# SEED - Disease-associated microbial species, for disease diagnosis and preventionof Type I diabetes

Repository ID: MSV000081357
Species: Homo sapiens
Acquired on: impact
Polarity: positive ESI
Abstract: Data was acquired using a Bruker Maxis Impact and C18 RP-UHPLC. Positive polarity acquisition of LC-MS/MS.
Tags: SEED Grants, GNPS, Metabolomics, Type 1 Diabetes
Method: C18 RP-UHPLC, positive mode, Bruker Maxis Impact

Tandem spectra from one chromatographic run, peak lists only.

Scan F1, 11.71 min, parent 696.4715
idx	Ion m/z	RelativeIntensity
1	226.9516	35
2	389.2528	48
3	438.2898	38
4	447.2916	44
5	467.3097	35
6	505.3360	39
7	563.3774	40
8	621.4211	43
9	679.4577	52
10	696.4710	100

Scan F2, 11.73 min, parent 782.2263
idx	Ion m/z	RelativeIntensity
1	226.9512	68
2	409.2736	51
3	438.2905	100
4	438.7937	49
5	447.2916	53
6	467.3094	85
7	467.8101	47
8	496.3287	78
9	525.3525	73
10	778.5101	54

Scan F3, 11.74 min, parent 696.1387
idx	Ion m/z	RelativeIntensity
1	117.0904	32
2	226.9527	36
3	389.2506	34
4	438.2876	33
5	447.2916	49
6	505.3360	34
7	563.3776	33
8	621.4187	44
9	679.4586	55
10	696.1364	100

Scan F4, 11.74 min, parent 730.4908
idx	Ion m/z	RelativeIntensity
1	686.8038	100
2	687.1397	99
3	687.4742	57
4	687.8088	27
5	705.4840	30
6	705.8145	39
7	706.1535	83
8	706.4872	66
9	706.8203	43
10	730.4918	37

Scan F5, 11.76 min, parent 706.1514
idx	Ion m/z	RelativeIntensity
1	158.9650	4
2	226.9514	19
3	362.9250	2
4	365.1365	6
5	686.8030	58
6	687.1387	62
7	687.4734	38
8	687.8085	13
9	688.1420	6
10	706.1510	100

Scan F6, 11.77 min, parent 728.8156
idx	Ion m/z	RelativeIntensity
1	686.8038	35
2	687.1385	50
3	687.4755	30
4	705.4859	29
5	705.8156	31
6	706.1523	100
7	706.4877	90
8	706.8212	52
9	707.1546	23
10	725.5908	36

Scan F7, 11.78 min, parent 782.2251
idx	Ion m/z	RelativeIntensity
1	226.9518	100
2	380.2475	62
3	409.2678	76
4	438.2904	85
5	467.3085	88
6	496.3321	82
7	525.3498	84
8	737.5042	70
9	778.5334	58
10	778.8685	69

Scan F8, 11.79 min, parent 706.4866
idx	Ion m/z	RelativeIntensity
1	158.9641	3
2	226.9511	7
3	362.9258	1
4	365.1366	4
5	686.8042	33
6	687.1384	31
7	687.4733	18
8	687.8057	7
9	688.1429	2
10	706.4866	100

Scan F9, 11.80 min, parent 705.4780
idx	Ion m/z	RelativeIntensity
1	158.9646	13
2	226.9520	58
3	294.9381	4
4	362.9272	10
5	365.1371	11
6	686.8049	90
7	687.1396	87
8	687.4745	48
9	687.8080	15
10	705.4804	100

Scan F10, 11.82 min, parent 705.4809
idx	Ion m/z	RelativeIntensity
1	90.9764	5
2	158.9646	17
3	226.9524	65
4	362.9262	10
5	365.1372	14
6	686.8047	68
7	687.1390	71
8	687.4709	37
9	687.8108	13
10	705.4805	100

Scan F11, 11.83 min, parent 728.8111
idx	Ion m/z	RelativeIntensity
1	687.1357	12
2	705.4811	9
3	705.8173	11
4	706.1525	84
5	706.4869	100
6	706.8216	60
7	707.1553	32
8	707.4900	11
9	725.5909	18
10	726.5949	12

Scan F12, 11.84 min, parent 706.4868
idx	Ion m/z	RelativeIntensity
1	158.9639	1
2	226.9514	4
3	365.1366	2
4	686.8050	8
5	687.1401	8
6	687.4706	4
7	687.8117	2
8	688.1415	1
9	706.4864	100

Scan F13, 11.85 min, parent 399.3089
idx	Ion m/z	RelativeIntensity
1	85.9975	3
2	90.9785	3
3	129.9874	20
4	337.1090	5
5	396.4565	6
6	397.4591	4
7	399.3104	100

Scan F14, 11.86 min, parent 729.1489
idx	Ion m/z	RelativeIntensity
1	686.8041	6
2	705.4809	8
3	705.8143	9
4	706.1521	96
5	706.4872	100
6	706.8215	66
7	707.1553	36
8	707.4870	13
9	725.5931	8
10	726.5948	7

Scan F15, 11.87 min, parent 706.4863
idx	Ion m/z	RelativeIntensity
1	158.9647	1
2	226.9521	3
3	365.1379	1
4	686.8060	4
5	687.1387	3
6	687.4729	2
7	687.8092	1
8	706.4863	100

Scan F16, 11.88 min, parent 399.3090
idx	Ion m/z	RelativeIntensity
1	90.9761	4
2	129.9886	14
3	158.9622	3
4	265.9645	4
5	379.3167	3
6	396.4572	6
7	397.2907	2
8	399.3098	100

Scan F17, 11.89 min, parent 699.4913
idx	Ion m/z	RelativeIntensity
1	158.9647	26
2	226.9522	100
3	362.9252	13
4	409.2680	13
5	447.2937	10
6	467.3094	8
7	496.3300	8
8	525.3512	8
9	696.1354	12
10	696.4738	14

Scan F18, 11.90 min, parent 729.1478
idx	Ion m/z	RelativeIntensity
1	706.1522	87
2	706.4872	100
3	706.8206	66
4	707.1559	36
5	707.4894	15
6	707.8249	4
7	725.5925	3

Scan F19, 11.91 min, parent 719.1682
idx	Ion m/z	RelativeIntensity
1	226.9525	100
2	389.2527	66
3	409.2696	73
4	438.2891	61
5	447.2945	98
6	505.3363	68
7	563.3754	59
8	621.4178	79
9	679.4615	98
10	715.8109	57

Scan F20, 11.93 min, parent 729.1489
idx	Ion m/z	RelativeIntensity
1	706.1529	88
2	706.4865	100
3	706.8209	73
4	707.1563	31
5	707.4874	14
6	707.8227	4
7	725.4968	3

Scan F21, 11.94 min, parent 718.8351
idx	Ion m/z	RelativeIntensity
1	226.9516	73
2	389.2513	54
3	438.2883	57
4	447.2955	83
5	467.3106	57
6	496.3333	68
7	563.3781	59
8	621.4168	70
9	679.4595	70
10	715.8200	100

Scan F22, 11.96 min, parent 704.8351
idx	Ion m/z	RelativeIntensity
1	158.9643	22
2	226.9521	100
3	362.9268	20
4	365.1361	12
5	380.2474	10
6	409.2684	14
7	438.2891	14
8	447.2952	9
9	467.3129	8
10	505.3401	8

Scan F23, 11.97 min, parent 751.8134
idx	Ion m/z	RelativeIntensity
1	226.9519	10
2	706.1520	86
3	706.4857	100
4	706.8195	50
5	707.1541	31
6	707.4817	14
7	725.8267	6
8	749.5060	33
9	749.8414	39
10	750.1794	23

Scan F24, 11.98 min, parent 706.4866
idx	Ion m/z	RelativeIntensity
1	226.9517	1
2	706.4864	100

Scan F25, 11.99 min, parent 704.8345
idx	Ion m/z	RelativeIntensity
1	158.9648	18
2	226.9521	100
3	362.9288	19
4	365.1370	15
5	389.2541	11
6	438.2874	10
7	447.2945	9
8	467.3089	14
9	496.3310	10
10	505.3338	8

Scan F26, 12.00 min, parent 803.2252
idx	Ion m/z	RelativeIntensity
1	158.9631	2
2	226.9511	9
3	256.9599	3
4	265.9616	3
5	783.5422	58
6	783.8757	65
7	784.2104	48
8	784.5486	17
9	784.8786	7
10	803.2248	100

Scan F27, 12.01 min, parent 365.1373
idx	Ion m/z	RelativeIntensity
1	90.9768	100
2	158.9641	61
3	226.9533	28
4	243.1001	6
5	365.1371	78

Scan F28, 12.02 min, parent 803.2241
idx	Ion m/z	RelativeIntensity
1	158.9645	4
2	226.9511	9
3	265.9642	2
4	783.5451	56
5	783.8774	61
6	784.2121	30
7	784.5443	17
8	784.8813	7
9	785.2173	3
10	803.2247	100

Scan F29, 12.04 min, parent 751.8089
idx	Ion m/z	RelativeIntensity
1	706.1532	90
2	706.4885	100
3	706.8234	65
4	707.1558	29
5	707.4885	16
6	725.4981	13
7	725.8345	10
8	749.5042	35
9	749.8386	33
10	750.1761	29

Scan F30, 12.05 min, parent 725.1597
idx	Ion m/z	RelativeIntensity
1	706.1520	88
2	706.4869	100
3	706.8215	61
4	707.1553	22
5	707.4915	8
6	725.1627	25
